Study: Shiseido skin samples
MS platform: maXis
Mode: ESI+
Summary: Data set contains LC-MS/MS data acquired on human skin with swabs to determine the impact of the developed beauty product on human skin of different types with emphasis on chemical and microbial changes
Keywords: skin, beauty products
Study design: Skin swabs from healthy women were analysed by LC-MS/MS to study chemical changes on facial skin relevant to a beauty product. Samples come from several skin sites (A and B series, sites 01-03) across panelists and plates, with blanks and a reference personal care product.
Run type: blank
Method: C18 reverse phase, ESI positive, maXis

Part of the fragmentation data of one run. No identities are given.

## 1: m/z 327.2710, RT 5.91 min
85.0626 [7] 105.0698 [17] 164.0441 [10] 237.0639 [12] 251.2699 [12] 253.0041 [6] 267.2015 [14] 268.2854 [7] 290.8886 [5] 293.1799 [9] 296.3058 [12] 299.2656 [6] 304.3238 [5] 308.2301 [11] 308.9066 [8] 309.2326 [10] 311.1806 [7] 311.2130 [13] 325.2591 [19] 327.2692 [100]

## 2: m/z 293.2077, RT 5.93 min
193.1966 [7] 194.9555 [14] 203.0795 [14] 221.1180 [12] 223.2046 [15] 227.1787 [13] 231.2437 [6] 233.1677 [15] 235.1314 [16] 237.1137 [17] 237.2022 [17] 248.2356 [14] 275.1645 [10] 275.2505 [31] 277.1126 [23] 277.1784 [20] 291.1991 [13] 293.2090 [100]

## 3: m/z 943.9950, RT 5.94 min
123.1209 [11] 212.1090 [12] 298.9326 [9] 347.1413 [15] 387.2575 [11] 420.1791 [12] 426.8060 [13] 560.9972 [8] 563.0052 [14] 578.5039 [11] 644.7305 [12] 663.7403 [9] 717.0048 [11] 721.8992 [12] 805.5693 [10] 808.7816 [10] 896.0162 [15] 907.2295 [14] 924.8955 [9] 931.2648 [14] 940.9116 [12] 943.9967 [100]

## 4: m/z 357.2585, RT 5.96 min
95.0229 [24] 133.0299 [29] 160.9709 [24] 187.0796 [28] 215.8908 [36] 229.9437 [21] 259.2055 [33] 267.1956 [20] 269.1659 [25] 283.2665 [18] 296.2983 [24] 302.3446 [11] 309.2097 [23] 310.2072 [20] 313.2112 [19] 323.2354 [20] 332.2169 [20] 333.1911 [36] 341.2290 [20] 355.2777 [65] 355.3217 [49] 357.2579 [100]

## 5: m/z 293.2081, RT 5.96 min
107.0681 [14] 123.1186 [10] 125.1410 [4] 137.0610 [19] 209.1469 [16] 211.1369 [19] 219.0974 [14] 221.1173 [35] 222.1143 [12] 235.1664 [15] 275.2589 [25] 277.2593 [13] 278.3480 [7] 291.1756 [11] 293.2067 [100]

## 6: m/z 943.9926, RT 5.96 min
248.9767 [15] 264.8926 [9] 305.1803 [14] 314.9010 [10] 422.9883 [8] 424.8131 [8] 429.9461 [15] 465.9568 [9] 583.4214 [11] 658.9656 [8] 666.9919 [8] 690.0355 [13] 723.0878 [12] 836.1273 [7] 850.9763 [7] 858.9707 [11] 906.9711 [7] 921.9982 [7] 923.0006 [7] 926.0073 [11] 932.2883 [7] 943.9866 [100]

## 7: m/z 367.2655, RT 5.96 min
111.1133 [18] 129.0504 [11] 193.1278 [17] 226.2627 [12] 234.8986 [18] 237.1783 [18] 243.0205 [3] 246.0606 [12] 256.1479 [8] 295.1360 [6] 305.2479 [9] 307.1820 [10] 325.1559 [9] 330.3051 [25] 332.3205 [14] 333.1543 [3] 345.2127 [12] 347.8547 [9] 365.1255 [8] 365.1893 [16] 365.2428 [18] 367.2645 [100]

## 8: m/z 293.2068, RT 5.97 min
80.0226 [32] 93.0666 [8] 101.0611 [31] 107.0721 [25] 213.2221 [14] 218.1031 [12] 239.1327 [26] 249.1049 [16] 258.9561 [29] 274.9203 [18] 275.1605 [23] 275.2615 [50] 276.2546 [20] 277.1794 [46] 293.2075 [100]

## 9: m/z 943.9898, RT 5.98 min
249.0813 [8] 253.0514 [8] 295.1549 [6] 309.0427 [6] 331.2085 [13] 332.8264 [7] 402.6552 [11] 404.9449 [8] 426.0477 [9] 595.0074 [7] 599.0952 [6] 610.6024 [5] 643.0873 [8] 708.9708 [6] 774.4060 [8] 889.0933 [7] 908.0250 [7] 914.9948 [6] 921.3569 [9] 940.7855 [6] 941.0101 [10] 943.9954 [100]

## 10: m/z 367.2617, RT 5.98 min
101.0607 [16] 153.0887 [14] 201.1680 [15] 212.1441 [18] 221.1514 [13] 233.0908 [20] 237.1109 [15] 247.1659 [11] 253.1211 [12] 270.9326 [10] 281.2541 [11] 349.1676 [14] 349.2851 [18] 360.0313 [17] 365.2668 [7] 365.6505 [4] 367.2639 [100]

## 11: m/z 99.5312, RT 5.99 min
79.0195 [30] 88.0226 [100]

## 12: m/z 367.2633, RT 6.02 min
99.9880 [13] 171.0798 [16] 189.1722 [14] 207.1284 [18] 251.1622 [17] 272.2300 [25] 297.8730 [15] 302.8667 [15] 321.1632 [14] 349.2633 [23] 365.1311 [15] 365.2487 [12] 367.2612 [100]

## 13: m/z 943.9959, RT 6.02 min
112.9903 [19] 330.2017 [21] 340.9644 [13] 381.1756 [12] 422.9135 [13] 476.8174 [16] 548.0432 [12] 580.3494 [13] 623.0449 [13] 654.3380 [20] 658.7142 [22] 668.4754 [16] 803.0604 [12] 839.9351 [17] 857.0740 [12] 898.8967 [14] 909.0724 [13] 926.1061 [13] 928.1714 [18] 930.1836 [14] 930.9664 [16] 943.9993 [100]

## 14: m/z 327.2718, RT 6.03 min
95.0156 [20] 110.0206 [25] 111.1179 [26] 142.1676 [23] 161.0224 [6] 167.1409 [19] 221.2282 [27] 224.1129 [24] 265.1601 [17] 286.1188 [25] 287.1603 [25] 292.9880 [20] 308.9095 [15] 311.1906 [18] 325.1432 [14] 325.1909 [21] 325.2727 [38] 327.2704 [100]

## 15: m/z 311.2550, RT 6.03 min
85.1004 [12] 141.1554 [16] 146.1032 [13] 191.0758 [18] 197.2321 [10] 211.1618 [10] 234.9669 [16] 235.2078 [9] 240.9281 [23] 242.0938 [18] 253.2170 [13] 253.2965 [16] 266.9573 [14] 275.1490 [10] 275.2019 [9] 277.2144 [15] 278.1792 [3] 289.1625 [10] 294.2195 [22] 308.9158 [27] 309.2080 [13] 311.2557 [100]

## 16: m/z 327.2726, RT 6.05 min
95.0142 [25] 113.0937 [14] 127.0584 [12] 135.0071 [19] 145.0684 [10] 189.0887 [11] 195.2080 [10] 219.2201 [15] 225.2323 [15] 249.2593 [8] 267.2320 [8] 270.2486 [11] 285.2793 [16] 293.2393 [12] 298.2619 [12] 303.2988 [21] 309.2277 [17] 311.1057 [16] 315.7279 [17] 325.1706 [9] 325.2694 [47] 327.2716 [100]

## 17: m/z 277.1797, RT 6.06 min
97.0981 [7] 149.0214 [5] 179.1078 [6] 180.1054 [5] 180.1451 [7] 181.1990 [4] 215.1074 [5] 219.1378 [13] 233.0854 [5] 235.1703 [22] 236.1719 [10] 257.2529 [5] 258.9230 [3] 259.0077 [4] 259.0300 [6] 259.1331 [5] 260.1080 [6] 261.1817 [3] 269.9147 [5] 275.1515 [4] 275.1970 [5] 277.1801 [100]

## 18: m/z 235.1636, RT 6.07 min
101.0645 [31] 101.0977 [26] 114.9515 [19] 129.0499 [5] 167.0535 [41] 179.0970 [62] 189.1611 [11] 194.1319 [100] 195.0363 [21] 200.0940 [54] 202.1301 [28] 203.1466 [50] 207.1426 [32] 212.1437 [40] 217.0445 [25] 217.1152 [39] 219.1328 [41] 229.0868 [25] 233.0351 [26]

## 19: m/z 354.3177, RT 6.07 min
107.0734 [61] 121.0658 [47] 135.1049 [36] 137.0586 [47] 222.0473 [30] 227.1210 [38] 231.2216 [35] 243.2151 [32] 289.1228 [30] 289.2594 [35] 293.2125 [32] 296.3359 [46] 313.2922 [35] 319.3145 [40] 331.1880 [35] 331.3071 [100] 334.2000 [31] 336.8852 [31] 343.0270 [44] 347.2015 [33] 352.2998 [34] 354.3173 [79]

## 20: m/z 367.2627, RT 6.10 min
101.0592 [9] 117.0908 [11] 174.9677 [5] 204.9984 [4] 212.9135 [2] 232.0137 [10] 281.2444 [7] 300.1432 [10] 330.3043 [7] 341.2349 [6] 352.3188 [5] 364.1422 [3] 365.1328 [17] 365.2433 [11] 367.2645 [100]

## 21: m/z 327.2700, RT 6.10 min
77.0071 [24] 95.0167 [24] 111.1189 [10] 145.0943 [16] 152.0609 [6] 171.1651 [10] 189.1686 [15] 198.1626 [13] 213.0459 [11] 223.0176 [13] 225.0122 [9] 228.1933 [9] 237.1533 [7] 303.2804 [6] 304.9136 [9] 311.2515 [10] 318.2429 [5] 325.1430 [9] 325.2693 [14] 325.2953 [16] 327.2726 [100]

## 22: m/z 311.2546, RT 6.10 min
85.1003 [23] 113.1340 [19] 127.1624 [23] 139.1581 [25] 143.0829 [14] 155.0719 [11] 169.2003 [11] 197.2255 [8] 242.1564 [11] 243.9246 [25] 244.9180 [12] 268.3038 [11] 272.8923 [13] 277.2187 [10] 293.2490 [16] 296.1361 [9] 309.1654 [11] 309.2359 [13] 311.2566 [100]

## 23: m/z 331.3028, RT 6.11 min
77.0043 [6] 91.0358 [6] 113.0269 [6] 117.0755 [6] 121.0692 [9] 123.1147 [6] 131.0920 [11] 147.0816 [10] 151.0938 [6] 184.1634 [6] 252.2773 [6] 271.1573 [5] 279.2260 [5] 296.2344 [6] 311.2777 [5] 313.2951 [15] 313.3366 [5] 315.2047 [7] 329.2011 [5] 329.2216 [9] 329.2931 [6] 331.3015 [100]

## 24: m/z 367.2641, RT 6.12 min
117.0985 [13] 162.9462 [11] 180.9556 [13] 185.1309 [15] 251.1606 [6] 252.8722 [10] 256.2023 [7] 272.9183 [12] 288.0390 [13] 319.1237 [8] 322.9973 [7] 337.8722 [13] 343.1017 [10] 345.1807 [15] 350.8864 [6] 351.2610 [20] 355.1125 [12] 365.1038 [13] 365.1357 [26] 365.2337 [19] 365.2673 [9] 367.2610 [100]

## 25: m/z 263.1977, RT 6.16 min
160.9329 [10] 163.1457 [7] 194.1386 [7] 194.9015 [1] 199.0686 [8] 203.1376 [12] 215.0955 [4] 218.9472 [7] 263.1977 [100]

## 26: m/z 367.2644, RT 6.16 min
87.0849 [22] 111.0629 [18] 151.0338 [11] 167.1735 [13] 171.1103 [11] 176.1491 [15] 180.9786 [13] 182.0925 [12] 234.9819 [12] 261.1827 [13] 304.0851 [15] 309.0314 [14] 309.8606 [19] 315.1643 [10] 317.0618 [13] 348.2780 [11] 350.9947 [25] 351.2583 [12] 365.1311 [24] 365.2605 [22] 365.3084 [19] 367.2639 [100]

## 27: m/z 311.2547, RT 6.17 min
111.1168 [12] 131.0826 [11] 155.1117 [18] 177.1644 [24] 184.1187 [20] 241.1169 [27] 253.2143 [11] 262.8700 [31] 268.0971 [26] 269.1756 [44] 284.1460 [17] 292.1515 [27] 293.2121 [18] 293.2691 [23] 309.1277 [31] 309.2158 [52] 311.2582 [100]

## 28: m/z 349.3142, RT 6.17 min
97.0176 [37] 99.0473 [49] 147.0858 [15] 179.1423 [35] 189.0570 [23] 215.1931 [50] 217.0875 [31] 231.1807 [30] 263.1633 [55] 263.2449 [52] 269.1806 [39] 307.2681 [31] 311.8841 [28] 313.2885 [44] 330.2238 [32] 331.2190 [42] 331.3083 [100] 331.8609 [10] 332.3018 [36] 333.1523 [27] 333.1942 [49] 349.3135 [64]

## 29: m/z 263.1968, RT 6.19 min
131.0474 [8] 157.1474 [22] 159.0912 [10] 171.1192 [13] 245.0756 [17] 259.1142 [9] 263.1982 [100]

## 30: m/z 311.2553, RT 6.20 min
121.1044 [13] 123.0093 [15] 137.0618 [8] 149.1270 [8] 155.1788 [25] 169.1921 [15] 183.1752 [18] 191.0194 [8] 227.9044 [10] 228.1759 [12] 232.9304 [12] 251.1963 [13] 265.2050 [14] 271.2061 [18] 290.9751 [8] 296.1507 [14] 309.1730 [8] 309.2211 [10] 311.2564 [100]

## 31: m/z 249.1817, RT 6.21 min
75.0436 [8] 95.0146 [4] 98.1082 [8] 132.9616 [8] 154.0196 [7] 167.0069 [7] 168.1023 [10] 183.1885 [16] 186.9923 [8] 195.1338 [9] 205.1343 [9] 207.7739 [12] 229.9614 [7] 230.2190 [10] 233.0621 [10] 240.0910 [7] 249.1821 [100]

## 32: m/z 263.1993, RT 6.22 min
195.0182 [100] 203.0320 [92] 233.9894 [60] 235.0434 [46] 245.1469 [19]

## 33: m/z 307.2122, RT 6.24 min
123.1163 [16] 125.0004 [29] 167.0849 [25] 171.0123 [27] 172.0178 [19] 172.9955 [15] 175.1372 [8] 179.0678 [20] 191.2044 [4] 203.0936 [24] 224.1261 [21] 229.1229 [18] 239.1188 [41] 263.2415 [15] 264.2790 [8] 265.2039 [16] 266.1180 [19] 287.2487 [13] 291.1785 [11] 305.2417 [100] 305.2819 [26] 307.2166 [58]

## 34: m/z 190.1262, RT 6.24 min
134.0633 [14] 135.0676 [12] 145.0130 [24] 149.9302 [18] 190.1242 [100]

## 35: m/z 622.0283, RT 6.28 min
137.0010 [7] 209.9380 [5] 224.9786 [6] 232.9513 [8] 243.9298 [5] 277.2130 [6] 285.9455 [7] 287.9477 [6] 290.2118 [5] 307.2608 [6] 309.9567 [11] 311.9405 [7] 329.9615 [8] 331.9540 [6] 334.9367 [5] 354.1954 [5] 373.9709 [8] 377.2099 [7] 413.9819 [12] 477.0135 [5] 542.8008 [8] 622.0260 [100]

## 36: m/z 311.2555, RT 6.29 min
83.0836 [18] 99.0444 [15] 99.1161 [16] 122.0932 [14] 127.1441 [19] 144.0187 [14] 157.1006 [13] 174.0266 [7] 183.0951 [14] 187.1483 [13] 243.1687 [11] 257.1393 [11] 265.1019 [10] 267.2278 [9] 275.1644 [11] 291.7238 [20] 293.1671 [32] 293.2278 [20] 294.2224 [16] 303.2282 [24] 309.1948 [44] 311.2550 [100]

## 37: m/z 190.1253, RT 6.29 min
97.9957 [17] 167.9485 [11] 168.0858 [26] 170.9598 [29] 183.1707 [30] 190.1266 [100]

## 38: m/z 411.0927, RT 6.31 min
81.0705 [6] 129.0591 [4] 156.9975 [4] 177.1134 [3] 181.0363 [3] 223.0566 [3] 225.0412 [5] 225.0737 [4] 228.0382 [8] 229.0341 [3] 260.2450 [3] 286.0291 [3] 301.0534 [3] 302.8926 [3] 304.1120 [3] 329.1930 [3] 334.8747 [4] 353.1689 [3] 369.2491 [3] 386.8802 [3] 409.2795 [4] 411.0913 [100]

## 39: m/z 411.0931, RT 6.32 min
109.0988 [13] 157.0111 [9] 157.9989 [11] 161.0618 [10] 172.9888 [13] 176.9811 [11] 189.0173 [9] 194.1116 [11] 223.0618 [7] 242.1280 [9] 266.0152 [7] 301.0623 [7] 305.1617 [10] 354.2387 [10] 365.2492 [10] 372.4130 [10] 385.1281 [9] 387.1743 [10] 394.2083 [8] 400.1544 [12] 409.2729 [18] 411.0912 [100]

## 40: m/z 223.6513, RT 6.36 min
91.0572 [37] 109.1010 [47] 167.9920 [17] 184.1220 [16] 189.1677 [36] 194.1348 [34] 200.0992 [24] 201.1647 [100] 212.7778 [22] 219.1717 [67] 221.1488 [38] 222.1319 [6]

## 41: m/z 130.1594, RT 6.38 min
111.0768 [3] 111.9676 [12] 130.1584 [100]

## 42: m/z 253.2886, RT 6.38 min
83.0854 [100] 175.1116 [38] 193.1917 [45] 210.1320 [50] 217.0020 [50] 241.2387 [23]

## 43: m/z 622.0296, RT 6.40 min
254.9448 [6] 269.9342 [5] 277.8536 [5] 287.9517 [5] 324.8694 [10] 334.1263 [7] 339.2919 [6] 352.8516 [5] 369.2912 [5] 381.8618 [5] 391.0899 [5] 393.9694 [7] 399.8716 [6] 409.0084 [6] 413.9731 [5] 473.0579 [5] 496.7866 [5] 516.9551 [6] 540.0031 [6] 562.8456 [6] 596.9893 [6] 622.0310 [100]

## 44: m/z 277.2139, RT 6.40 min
107.0693 [9] 108.0735 [6] 149.0229 [5] 149.0990 [8] 159.1152 [5] 183.0333 [4] 203.0313 [12] 241.1861 [11] 248.9390 [13] 258.9189 [10] 275.1985 [9] 277.2123 [100]

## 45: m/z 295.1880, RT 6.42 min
95.0456 [9] 161.0952 [6] 165.0932 [4] 169.1916 [3] 193.1932 [5] 207.1356 [4] 219.0534 [5] 222.9442 [2] 223.2064 [3] 239.1987 [5] 243.0144 [6] 276.9513 [5] 278.2143 [5] 279.2308 [5] 293.2023 [6] 293.2475 [3] 295.1885 [100]

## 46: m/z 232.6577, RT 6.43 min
116.9622 [63] 160.0740 [67] 166.9482 [66] 175.1491 [100] 178.1254 [62] 217.1589 [17] 221.1469 [80]

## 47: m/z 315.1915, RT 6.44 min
125.0604 [8] 129.1520 [6] 135.0083 [8] 141.0925 [4] 151.1175 [6] 157.1244 [5] 159.1177 [8] 190.9794 [5] 209.1510 [6] 229.1903 [9] 267.2065 [6] 269.1906 [7] 279.2212 [6] 280.2343 [8] 281.1253 [9] 297.2424 [18] 298.1872 [4] 298.2232 [5] 313.1595 [10] 313.2311 [6] 313.6634 [8] 315.1907 [100]

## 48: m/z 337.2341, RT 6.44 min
83.0078 [19] 109.0703 [13] 125.0236 [17] 132.0478 [15] 133.0852 [11] 139.0373 [13] 167.0787 [24] 179.0675 [13] 193.0848 [43] 194.1427 [14] 195.1051 [13] 241.1656 [15] 249.1840 [12] 258.2990 [16] 263.1960 [14] 277.1769 [19] 298.1766 [11] 301.2277 [12] 318.9171 [12] 319.2078 [11] 335.2337 [12] 337.2314 [100]

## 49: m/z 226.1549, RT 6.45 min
99.0213 [37] 107.0844 [33] 111.0415 [32] 113.1317 [32] 155.0067 [33] 157.1158 [34] 191.1827 [14] 199.1511 [27] 212.1455 [36] 221.1540 [100]

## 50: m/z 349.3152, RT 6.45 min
169.1001 [24] 176.1238 [21] 187.0294 [20] 193.1261 [23] 207.0937 [22] 223.9298 [20] 247.0177 [17] 253.2489 [15] 268.8896 [21] 306.2393 [18] 316.2330 [15] 324.0818 [15] 329.2950 [33] 330.3838 [15] 331.2255 [22] 331.2993 [100] 331.3341 [15] 332.3004 [40] 340.0771 [25] 347.2625 [28] 347.2881 [24] 349.3127 [52]

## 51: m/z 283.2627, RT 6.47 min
84.0869 [24] 97.0644 [19] 109.0996 [32] 111.0783 [24] 111.1179 [24] 121.1217 [21] 124.1193 [28] 151.1474 [27] 181.1699 [25] 227.1805 [9] 231.1642 [25] 251.9103 [26] 261.3057 [16] 265.1871 [11] 265.2597 [3] 271.8609 [13] 283.2596 [100]

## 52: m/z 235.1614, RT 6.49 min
95.0815 [34] 107.0501 [11] 132.9625 [11] 167.0587 [15] 179.1096 [54] 183.0043 [25] 184.1114 [48] 194.1377 [27] 204.1448 [32] 207.1369 [42] 211.9903 [28] 212.1494 [100] 221.1441 [48] 222.1248 [5]

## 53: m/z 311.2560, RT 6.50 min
85.0962 [7] 101.0627 [11] 144.9629 [9] 149.1330 [13] 159.1228 [11] 171.1023 [10] 185.1296 [5] 231.1280 [7] 236.1439 [5] 241.1130 [6] 245.1915 [7] 258.8944 [8] 259.1213 [8] 267.2661 [6] 294.1758 [11] 306.9689 [6] 309.1349 [16] 309.2208 [9] 311.2516 [100]

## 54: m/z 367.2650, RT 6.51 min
101.0696 [4] 117.0913 [2] 143.0450 [3] 205.1188 [3] 230.9788 [2] 235.1356 [2] 243.9841 [2] 252.1245 [3] 277.2155 [2] 297.0976 [2] 300.8889 [2] 303.2300 [2] 305.2506 [3] 314.9035 [2] 317.1458 [2] 323.7641 [3] 327.2428 [4] 327.3631 [3] 331.2181 [3] 350.2643 [2] 365.2652 [8] 367.2657 [100]

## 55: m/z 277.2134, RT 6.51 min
85.1016 [3] 113.1525 [11] 149.0231 [17] 149.0957 [5] 180.1063 [7] 186.8245 [7] 194.1073 [9] 213.1354 [11] 222.1136 [17] 222.2235 [3] 222.2547 [3] 228.8161 [6] 255.2458 [6] 277.2134 [100]

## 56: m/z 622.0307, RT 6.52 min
207.1717 [13] 248.9169 [14] 290.0679 [17] 307.2646 [14] 311.9422 [13] 323.2538 [20] 337.2322 [28] 338.2345 [12] 339.2822 [11] 347.2977 [15] 381.2397 [12] 393.9769 [18] 409.1790 [11] 416.0912 [19] 477.1699 [16] 492.5025 [12] 523.8056 [16] 524.1048 [11] 550.3392 [14] 565.0941 [12] 568.0223 [11] 622.0272 [100]

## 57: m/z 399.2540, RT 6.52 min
93.0667 [36] 143.0300 [39] 199.0710 [30] 217.0358 [33] 227.1513 [14] 277.2105 [22] 281.7142 [5] 289.1365 [29] 291.2315 [22] 315.1634 [40] 317.0745 [26] 321.2077 [20] 330.1682 [30] 338.1535 [26] 356.1419 [24] 367.2548 [20] 377.7732 [29] 381.1460 [15] 395.1895 [6] 397.2099 [16] 397.3248 [18] 399.2504 [100]

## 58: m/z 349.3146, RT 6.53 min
77.0081 [12] 90.9749 [9] 113.0258 [8] 147.0787 [10] 224.0928 [7] 253.1412 [14] 257.1108 [7] 284.8553 [13] 291.1845 [9] 307.2122 [6] 307.2618 [7] 313.1921 [10] 313.2821 [12] 316.2281 [10] 328.1652 [11] 329.2381 [6] 329.2798 [16] 331.2096 [15] 331.3047 [100] 332.2930 [6] 338.2770 [11] 349.3114 [34]

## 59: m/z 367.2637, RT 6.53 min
157.0810 [2] 179.0033 [2] 197.0730 [2] 212.9567 [2] 213.0000 [3] 247.0918 [3] 257.2090 [3] 267.0583 [2] 298.2414 [2] 305.2513 [2] 327.1727 [2] 339.8677 [4] 345.1720 [2] 347.2277 [2] 348.8477 [3] 350.3932 [2] 351.1588 [2] 351.2529 [3] 357.2237 [3] 363.2464 [3] 365.1991 [3] 367.2634 [100]

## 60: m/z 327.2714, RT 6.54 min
77.0078 [10] 81.0688 [7] 95.0147 [23] 109.0211 [7] 132.0971 [6] 159.1204 [8] 161.0990 [6] 187.1122 [14] 193.1392 [7] 225.0375 [12] 239.9397 [11] 249.2573 [15] 265.1952 [6] 281.1653 [6] 293.2874 [6] 308.2045 [9] 309.0966 [9] 309.2284 [7] 310.3091 [6] 325.2356 [17] 325.2744 [16] 327.2680 [100]
